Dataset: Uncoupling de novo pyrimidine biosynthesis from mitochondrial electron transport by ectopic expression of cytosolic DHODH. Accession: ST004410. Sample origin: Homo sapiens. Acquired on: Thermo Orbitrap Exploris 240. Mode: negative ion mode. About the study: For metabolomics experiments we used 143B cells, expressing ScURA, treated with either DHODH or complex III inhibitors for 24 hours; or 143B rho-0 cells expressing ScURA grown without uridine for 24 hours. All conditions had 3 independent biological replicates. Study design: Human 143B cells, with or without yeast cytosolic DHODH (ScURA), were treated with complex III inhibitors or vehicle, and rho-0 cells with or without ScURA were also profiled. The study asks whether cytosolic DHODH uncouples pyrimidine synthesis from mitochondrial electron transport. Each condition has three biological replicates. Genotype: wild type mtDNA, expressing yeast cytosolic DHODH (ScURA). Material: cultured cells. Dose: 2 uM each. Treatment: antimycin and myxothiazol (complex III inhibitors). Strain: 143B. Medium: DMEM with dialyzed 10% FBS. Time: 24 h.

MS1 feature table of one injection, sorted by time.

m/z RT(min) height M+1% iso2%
750.708 14.75 7.9e5 - -
636.757 14.75 5.8e5 - -
469.824 14.75 5.7e5 - -
603.772 14.75 4.8e5 - -
288.896 14.75 4.2e5 - -
474.806 14.75 4.0e5 - -
380.851 14.75 3.4e5 - -
583.775 14.75 2.5e5 - -
540.778 14.75 2.0e5 - -
314.880 14.75 1.6e5 - -
644.744 14.77 1.3e6 - -
578.773 14.77 1.1e6 - -
371.846 14.77 6.8e5 - -
516.798 14.77 4.5e5 - -
391.842 14.77 4.5e5 - -
742.721 14.77 4.2e5 - -
401.850 14.77 4.0e5 - -
872.647 14.77 3.8e5 - -
212.912 14.77 3.3e5 - -
340.858 14.77 3.0e5 - -
246.904 14.78 1.2e6 - -
594.746 14.78 5.7e5 - -
446.823 14.78 3.3e5 - -
410.833 14.78 2.9e5 - -
202.940 14.78 2.5e5 - -
591.762 14.78 1.9e5 - -
652.730 14.78 1.4e5 - -
410.986 14.78 1.4e5 - -
86.975 14.80 6.6e5 - -
274.887 14.80 6.6e5 - -
222.924 14.80 5.7e5 - -
766.682 14.80 3.9e5 - -
607.736 14.80 3.6e5 - -
485.797 14.80 3.4e5 - -
246.910 14.80 3.2e5 - -
782.656 14.80 2.8e5 - -
261.883 14.80 2.5e5 - -
184.929 14.80 2.4e5 - -
87.045 14.80 2.2e5 - -
488.782 14.81 1.4e6 - -
554.754 14.81 1.1e6 - -
180.932 14.81 8.4e5 - -
660.718 14.81 7.4e5 - -
344.823 14.81 7.2e5 - -
140.940 14.81 5.3e5 - -
344.861 14.81 5.3e5 - -
304.870 14.81 4.8e5 - -
379.833 14.81 3.8e5 - -
493.784 14.81 2.6e5 - -
297.244 14.81 2.3e5 - -
596.744 14.81 1.4e5 - -
358.869 14.81 1.3e5 - -
262.878 14.83 1.4e6 - -
252.905 14.83 3.8e5 - -
490.780 14.83 3.1e5 - -
74.968 14.83 3.0e5 - -
556.752 14.83 2.5e5 - -
300.872 14.83 2.3e5 - -
387.820 14.83 2.3e5 - -
158.950 14.83 2.2e5 - -
161.958 14.83 2.0e5 - -
638.736 14.83 1.6e5 - -
356.832 14.83 1.4e5 - -
464.763 14.84 1.3e6 - -
194.908 14.84 9.6e5 - -
384.815 14.84 6.3e5 - -
450.787 14.84 6.0e5 - -
504.756 14.84 5.9e5 - -
676.692 14.84 5.5e5 - -
60.987 14.84 5.3e5 - -
466.761 14.84 3.4e5 - -
610.720 14.84 3.4e5 - -
426.807 14.84 3.1e5 - -
290.861 14.84 3.0e5 - -
441.801 14.84 2.9e5 - -
442.781 14.84 1.9e5 - -
89.043 14.84 1.6e5 - -
331.000 14.84 1.3e5 - -
117.019 14.84 1.3e5 - -
398.791 14.86 9.4e5 - -
238.859 14.86 4.7e5 - -
480.737 14.86 4.1e5 - -
162.948 14.86 3.6e5 - -
520.730 14.86 3.1e5 - -
400.789 14.86 2.5e5 - -
626.694 14.86 2.4e5 - -
509.758 14.86 2.3e5 - -
404.825 14.86 1.9e5 - -
737.661 14.86 1.4e5 - -
517.745 14.86 1.3e5 - -
478.770 14.86 1.2e5 - -
282.888 14.86 1.1e5 - -
570.728 14.87 6.2e5 - -
320.843 14.87 5.1e5 - -
586.702 14.87 4.6e5 - -
548.746 14.87 4.2e5 - -
97.984 14.87 4.1e5 - -
234.894 14.87 4.0e5 - -
501.771 14.87 3.5e5 - -
798.630 14.87 3.4e5 - -
216.916 14.87 3.0e5 - -
692.665 14.87 2.9e5 - -
414.765 14.87 2.8e5 - -
506.754 14.87 2.4e5 - -
396.825 14.87 2.3e5 - -
360.835 14.87 2.2e5 - -
420.799 14.87 2.2e5 - -
388.851 14.87 2.0e5 - -
238.898 14.87 1.6e5 - -
198.905 14.89 1.3e6 - -
154.915 14.89 1.1e6 - -
278.852 14.89 6.8e5 - -
292.828 14.89 3.4e5 - -
564.720 14.89 2.3e5 - -
141.974 14.89 2.3e5 - -
482.735 14.89 2.0e5 - -
412.799 14.89 2.0e5 - -
631.697 14.89 1.9e5 - -
708.639 14.89 1.7e5 - -
212.913 14.90 1.3e6 - -
358.799 14.90 7.5e5 - -
74.968 14.90 3.5e5 - -
360.797 14.90 2.6e5 - -
336.817 14.90 2.0e5 - -
68.996 14.90 1.7e5 - -
185.155 14.90 1.5e5 - -
383.821 14.90 1.2e5 - -
250.868 14.92 2.4e5 - -
456.776 14.92 2.4e5 - -
172.926 14.92 2.3e5 - -
156.914 14.92 2.1e5 - -
430.993 14.92 2.0e5 - -
623.710 14.92 1.6e5 - -
244.901 14.94 1.8e5 - -
105.056 14.94 9.4e4 - -
86.025 14.95 1.7e5 - -
165.041 14.95 1.7e5 - -
214.911 14.95 1.3e5 - -
82.030 14.95 1.3e5 - -
60.982 14.97 2.2e5 - -
93.001 14.97 1.4e5 - -
224.166 14.98 1.7e5 - -
162.982 15.00 2.1e5 - -
462.796 15.00 1.7e5 - -
651.693 15.00 1.1e5 - -
635.719 15.01 1.5e5 - -
607.736 15.01 1.5e5 - -
270.215 15.01 9.0e4 - -
615.723 15.05 2.0e5 - -
888.621 15.05 1.3e5 - -
458.797 15.06 2.3e5 - -
519.766 15.06 1.6e5 - -
60.999 15.08 6.0e5 - -
424.828 15.08 4.0e5 - -
60.982 15.08 2.7e5 - -
705.713 15.08 1.9e5 - -
85.030 15.08 1.6e5 - -
363.859 15.09 4.3e5 - -
644.744 15.09 3.6e5 - -
652.731 15.09 2.4e5 - -
89.043 15.09 1.7e5 - -
340.858 15.09 1.7e5 - -
627.731 15.09 1.6e5 - -
502.789 15.09 1.5e5 - -
568.761 15.09 1.4e5 - -
98.025 15.11 3.2e5 - -
578.772 15.11 2.2e5 - -
856.673 15.11 2.1e5 - -
74.025 15.11 2.1e5 - -
672.726 15.11 1.4e5 - -
456.834 15.12 8.1e5 - -
442.823 15.12 3.5e5 - -
662.739 15.12 2.9e5 - -
450.810 15.12 2.1e5 - -
611.758 15.12 1.9e5 - -
697.726 15.12 1.9e5 - -
68.996 15.12 1.9e5 - -
389.841 15.12 1.7e5 - -
391.842 15.12 1.4e5 - -
591.763 15.12 1.4e5 - -
205.160 15.12 1.2e5 - -
628.770 15.14 5.0e5 - -
609.757 15.14 2.4e5 - -
583.775 15.14 2.3e5 - -
470.806 15.14 2.1e5 - -
576.771 15.14 1.8e5 - -
682.735 15.14 1.6e5 - -
750.708 15.16 2.2e5 - -
462.819 15.17 3.2e5 - -
562.798 15.17 3.0e5 - -
760.716 15.17 1.9e5 - -
575.788 15.17 1.9e5 - -
768.703 15.17 1.7e5 - -
342.882 15.17 1.3e5 - -
742.721 15.19 1.7e5 - -
234.936 15.19 1.4e5 - -
522.806 15.20 4.9e5 - -
434.836 15.20 4.5e5 - -
226.864 15.20 4.2e5 - -
601.770 15.20 4.1e5 - -
734.734 15.20 2.6e5 - -
546.824 15.20 2.4e5 - -
568.784 15.20 2.3e5 - -
255.224 15.20 1.9e5 - -
541.783 15.20 1.6e5 - -
91.022 15.22 8.5e5 - -
355.872 15.22 6.1e5 - -
60.986 15.22 5.6e5 - -
560.796 15.22 2.6e5 - -
521.822 15.22 1.6e5 - -
537.795 15.22 1.6e5 - -
648.766 15.22 1.6e5 - -
165.041 15.22 1.3e5 - -
85.030 15.22 1.1e5 - -
283.258 15.22 1.1e5 - -
440.860 15.23 7.4e5 - -
312.914 15.23 5.2e5 - -
707.734 15.23 3.5e5 - -
646.765 15.23 2.6e5 - -
515.802 15.23 1.8e5 - -
586.779 15.23 1.5e5 - -
487.818 15.25 5.6e5 - -
506.832 15.25 5.0e5 - -
340.881 15.25 4.7e5 - -
840.699 15.25 3.6e5 - -
529.809 15.25 3.2e5 - -
495.805 15.25 2.9e5 - -
699.747 15.25 2.6e5 - -
824.725 15.25 2.5e5 - -
620.783 15.25 2.4e5 - -
673.765 15.25 2.4e5 - -
269.249 15.25 2.2e5 - -
636.757 15.25 2.0e5 - -
513.800 15.25 2.0e5 - -
701.748 15.25 2.0e5 - -
621.766 15.25 1.7e5 - -
268.924 15.27 7.7e5 - -
408.854 15.27 7.5e5 - -
430.848 15.27 5.2e5 - -
612.796 15.27 4.3e5 - -
479.831 15.27 3.9e5 - -
681.752 15.27 2.7e5 - -
383.855 15.27 2.5e5 - -
680.733 15.27 2.3e5 - -
754.731 15.27 2.0e5 - -
587.798 15.27 1.9e5 - -
115.076 15.27 1.5e5 - -
102.056 15.27 1.5e5 - -
772.725 15.27 1.3e5 - -
82.030 15.27 1.2e5 - -
347.885 15.28 5.7e5 - -
426.849 15.28 4.0e5 - -
593.783 15.28 4.0e5 - -
533.796 15.28 3.1e5 - -
639.760 15.28 2.9e5 - -
693.762 15.28 2.2e5 - -
585.795 15.28 2.1e5 - -
752.728 15.28 1.8e5 - -
249.885 15.28 1.4e5 - -
552.810 15.28 1.3e5 - -
294.904 15.30 9.4e5 - -
409.837 15.30 4.3e5 - -
536.813 15.30 3.4e5 - -
454.832 15.30 3.0e5 - -
404.869 15.30 1.4e5 - -
658.774 15.30 1.4e5 - -
446.845 15.31 3.5e5 - -
472.827 15.31 2.3e5 - -
143.071 15.31 1.9e5 - -
98.967 15.31 1.8e5 - -
131.071 15.31 1.5e5 - -
813.697 15.31 1.3e5 - -
271.228 15.31 1.2e5 - -
121.029 15.31 9.4e4 - -
401.850 15.33 5.4e5 - -
470.841 15.33 3.7e5 - -
613.779 15.33 2.4e5 - -
654.752 15.33 2.1e5 - -
193.108 15.33 1.3e5 - -
540.800 15.33 1.0e5 - -
102.064 15.33 1.0e5 - -
375.868 15.34 5.5e5 - -
495.805 15.34 4.2e5 - -
366.862 15.34 3.2e5 - -
128.997 15.34 2.6e5 - -
629.753 15.34 1.4e5 - -
367.881 15.36 7.0e5 - -
419.844 15.36 2.6e5 - -
399.848 15.36 2.6e5 - -
521.786 15.36 2.2e5 - -
507.814 15.36 2.0e5 - -
505.813 15.36 2.0e5 - -
578.791 15.36 1.6e5 - -
719.743 15.36 1.2e5 - -
61.000 15.38 6.0e5 - -
393.863 15.38 5.0e5 - -
157.087 15.38 1.6e5 - -
185.155 15.38 1.3e5 - -
558.795 15.39 3.0e5 - -
373.867 15.41 3.8e5 - -
460.818 15.41 3.6e5 - -
452.830 15.41 2.3e5 - -
525.809 15.41 1.8e5 - -
364.877 15.42 4.4e5 - -
381.854 15.42 4.0e5 - -
627.751 15.42 1.6e5 - -
331.000 15.42 1.4e5 - -
559.778 15.42 1.3e5 - -
342.895 15.44 3.1e5 - -
566.782 15.44 2.1e5 - -
162.982 15.44 1.8e5 - -
513.799 15.45 3.0e5 - -
94.993 15.45 2.1e5 - -
415.822 15.45 1.8e5 - -
166.994 15.45 1.6e5 - -
143.108 15.45 1.3e5 - -
257.240 15.47 3.8e5 - -
101.024 15.47 2.9e5 - -
139.976 15.47 2.3e5 - -
578.772 15.47 1.6e5 - -
234.936 15.47 1.4e5 - -
417.824 15.47 1.4e5 - -
446.822 15.49 3.5e5 - -
488.801 15.49 2.4e5 - -
285.271 15.49 2.0e5 - -
674.726 15.49 1.3e5 - -
609.756 15.49 1.3e5 - -
658.751 15.50 2.2e5 - -
84.009 15.50 1.7e5 - -
582.755 15.50 1.6e5 - -
89.043 15.50 1.5e5 - -
96.009 15.50 1.3e5 - -
335.876 15.50 1.1e5 - -
486.815 15.52 4.2e5 - -
320.885 15.52 2.3e5 - -
424.828 15.52 1.5e5 - -
162.960 15.53 1.2e6 - -
194.906 15.53 2.5e5 - -
539.781 15.53 1.5e5 - -
590.743 15.53 1.5e5 - -
566.794 15.53 1.1e5 - -
574.769 15.55 3.1e5 - -
468.804 15.55 2.4e5 - -
496.788 15.55 1.8e5 - -
220.887 15.55 1.5e5 - -
528.791 15.55 1.3e5 - -
404.831 15.55 1.2e5 - -
618.743 15.56 9.6e4 - -
552.787 15.58 4.0e5 - -
407.835 15.58 3.0e5 - -
475.808 15.58 1.5e5 - -
396.844 15.58 1.4e5 - -
224.166 15.60 2.2e5 - -
143.108 15.60 1.6e5 - -
106.041 15.61 4.9e5 - -
100.986 15.64 1.3e6 - -
61.000 15.64 4.9e5 - -
494.814 15.64 2.1e5 - -
117.019 15.64 2.1e5 - -
258.913 15.66 8.7e5 - -
380.850 15.66 4.4e5 - -
340.858 15.66 2.6e5 - -
568.761 15.66 1.9e5 - -
502.789 15.66 1.5e5 - -
131.071 15.67 1.7e5 - -
460.830 15.69 2.1e5 - -
582.769 15.69 1.9e5 - -
220.887 15.69 1.3e5 - -
358.869 15.72 1.9e5 - -
93.001 15.72 1.1e5 - -
162.960 15.74 5.5e5 - -
116.928 15.74 4.3e5 - -
324.885 15.74 2.8e5 - -
435.843 15.74 1.2e5 - -
274.887 15.75 4.2e5 - -
462.796 15.75 2.5e5 - -
256.233 15.77 6.4e4 - -
438.848 15.78 4.2e5 - -
255.224 15.78 1.8e5 - -
560.786 15.78 1.5e5 - -
396.824 15.78 1.5e5 - -
60.986 15.80 4.8e5 - -
87.009 15.80 2.6e5 - -
234.894 15.80 2.3e5 - -
87.045 15.80 2.3e5 - -
199.134 15.80 1.6e5 - -
185.155 15.80 1.2e5 - -
478.840 15.82 2.6e5 - -
410.986 15.82 1.4e5 - -
143.071 15.83 2.4e5 - -
85.029 15.83 2.0e5 - -
314.879 15.83 1.8e5 - -
131.071 15.83 1.3e5 - -
636.794 15.85 2.1e5 - -
234.936 15.85 1.5e5 - -
199.000 15.85 1.3e5 - -
480.793 15.85 8.9e4 - -
454.822 15.86 3.9e5 - -
283.191 15.88 1.6e5 - -
60.986 15.89 4.4e5 - -
